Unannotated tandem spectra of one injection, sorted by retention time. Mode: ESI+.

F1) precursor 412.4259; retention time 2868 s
Tall [>50%]: 377.4389	394.4328	395.4218. Medium [15-50%]: 301.2086	342.4058	352.4286. Short [<15%]: 123.1144	354.4144	356.4191	396.4574.

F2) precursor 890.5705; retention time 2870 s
Tall [>50%]: 624.5871	858.6627. Medium [15-50%]: 623.6191. Short [<15%]: 267.1014	625.4783	630.7085	818.6791	831.7239	872.6353	873.6232.

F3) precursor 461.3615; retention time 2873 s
Tall [>50%]: 141.0972	155.1131	289.0857	303.1018	307.2191	321.2153. Medium [15-50%]: 99.0849	443.4144. Short [<15%]: 83.1047	148.9886.

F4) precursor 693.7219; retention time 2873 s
Tall [>50%]: 184.0729. Medium [15-50%]: 185.0767. Short [<15%]: 186.0774	340.3566	354.3723.

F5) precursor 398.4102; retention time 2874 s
Tall [>50%]: 370.4216	380.4015. Medium [15-50%]: 299.1826	381.4137	398.4062. Short [<15%]: 126.9928	324.3411	354.4062	368.3683	371.4129.

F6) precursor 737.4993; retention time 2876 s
Tall [>50%]: 596.5430. Medium [15-50%]: 184.0000	661.4672	719.6877. Short [<15%]: 227.1912	255.2254	283.2780	309.3636	595.7178	718.7822.

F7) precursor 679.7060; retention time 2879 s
Tall [>50%]: 184.0727. Medium [15-50%]: 185.0764	340.3562. Short [<15%]: 124.9995.

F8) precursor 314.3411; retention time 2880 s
Tall [>50%]: 296.3586. Short [<15%]: 297.2199.

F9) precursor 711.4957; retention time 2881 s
Tall [>50%]: 528.4736. Medium [15-50%]: 652.4655. Short [<15%]: 146.9813	264.2675	488.4814	506.4915	580.6375.

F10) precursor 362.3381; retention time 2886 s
Tall [>50%]: 344.3552	345.1929. Short [<15%]: 95.1028	123.0825	152.1581	255.3060	277.3432	302.2196	318.3455	343.2750.

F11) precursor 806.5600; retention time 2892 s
Tall [>50%]: 184.0074. Medium [15-50%]: 185.0249. Short [<15%]: 186.0367	255.2964	619.5233	621.6698	665.6094	719.6211	747.5742	788.7255.

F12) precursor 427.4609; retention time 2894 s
Tall [>50%]: 185.0514	269.1594	315.2465	409.3763. Medium [15-50%]: 128.9995	203.1277	297.2424	410.4871. Short [<15%]: 287.2191	367.3969.

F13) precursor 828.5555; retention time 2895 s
Tall [>50%]: 183.9942	769.5824. Medium [15-50%]: 645.6172	743.6194	768.5413	810.7512. Short [<15%]: 573.2865	643.6434	741.5486	770.5073.

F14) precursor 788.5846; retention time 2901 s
Tall [>50%]: 603.5868. Medium [15-50%]: 184.0106	730.6053. Short [<15%]: 601.6240	602.6316	647.6636	729.5702	732.4917	770.6744	771.6349.

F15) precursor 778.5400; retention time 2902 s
Tall [>50%]: 184.0074. Medium [15-50%]: 718.5698	719.5275. Short [<15%]: 594.5544	595.5441	691.4849	720.5366	743.7321	760.4727	761.5936.

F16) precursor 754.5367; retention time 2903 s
Tall [>50%]: 184.1355. Medium [15-50%]: 694.6039. Short [<15%]: 570.5521	695.5728.

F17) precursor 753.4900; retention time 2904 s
Tall [>50%]: 146.9815	570.4565	694.4485. Medium [15-50%]: 548.4743	569.4527. Short [<15%]: 147.9847	184.0729	440.2252	547.4710	693.4427.

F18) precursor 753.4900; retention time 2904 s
Tall [>50%]: 693.5614	694.5217. Medium [15-50%]: 569.5452	570.5466. Short [<15%]: 695.4550.

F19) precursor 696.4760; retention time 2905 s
Tall [>50%]: 363.1706	528.2578	584.3198. Medium [15-50%]: 184.0729	221.1529	364.1740	419.2327	420.2365	527.2539	640.3807.

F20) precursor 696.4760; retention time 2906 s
Tall [>50%]: 679.5347. Medium [15-50%]: 640.4871. Short [<15%]: 476.3717	583.4208	584.4371	633.5185	639.5317	641.2213	648.5223	680.4870.

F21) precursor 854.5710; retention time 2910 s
Tall [>50%]: 183.9995	767.5481. Medium [15-50%]: 753.6964	769.7036	795.6543	820.8529	836.6755	837.7218. Short [<15%]: 588.6166	796.8083.

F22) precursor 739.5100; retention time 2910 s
Tall [>50%]: 184.0728. Medium [15-50%]: 739.5153. Short [<15%]: 155.0098	185.0765	211.0356	556.4393	608.6676	624.3885	680.4389.

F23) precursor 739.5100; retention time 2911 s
Tall [>50%]: 184.0037	679.4808	680.5072. Medium [15-50%]: 598.5602	608.7286	721.6223. Short [<15%]: 185.0385	556.5340	639.5677	681.6160.

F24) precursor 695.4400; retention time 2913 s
Tall [>50%]: 184.0728	221.1529	363.1708	527.2545. Medium [15-50%]: 185.0765	186.0773	307.1087	419.2332	535.2957	583.3163.

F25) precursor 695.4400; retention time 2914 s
Tall [>50%]: 639.4382. Medium [15-50%]: 583.3925	647.5027. Short [<15%]: 184.0259	363.2135	419.2461	475.3378	570.5682	640.0656	677.5621.

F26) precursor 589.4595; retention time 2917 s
Tall [>50%]: 531.5181	571.6174. Medium [15-50%]: 339.4115	570.5587. Short [<15%]: 251.1932	265.2890	313.3411	515.5785	529.6209	533.4930.

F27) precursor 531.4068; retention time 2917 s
Tall [>50%]: 345.2640. Medium [15-50%]: 273.2317	291.2202	513.4975. Short [<15%]: 111.1086	167.1551	185.2150	346.0966	475.3948	512.8336.

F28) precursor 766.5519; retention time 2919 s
Tall [>50%]: 184.0727	625.5964	707.5671. Medium [15-50%]: 372.3430	373.4092	679.5702	706.6323	708.6968	748.8014	749.6018.

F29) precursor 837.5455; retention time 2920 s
Tall [>50%]: 146.9813	184.0729	569.4528. Medium [15-50%]: 227.2002	547.4712	693.4431	752.5172. Short [<15%]: 185.0766	228.2026	654.6124.

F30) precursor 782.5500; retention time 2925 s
Tall [>50%]: 184.0818. Medium [15-50%]: 185.0768	641.6184	723.5970. Short [<15%]: 186.1199	208.0413	479.4871	597.6932	695.6152	764.6019.

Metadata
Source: Homo sapiens
Mass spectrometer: LTQ Orbitrap Velos
This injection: treatment: mock infection (control); material: primary lung fibroblasts; method: lipidomics LC-MS/MS, HSST3 column, positive mode; time: 48 h
Title: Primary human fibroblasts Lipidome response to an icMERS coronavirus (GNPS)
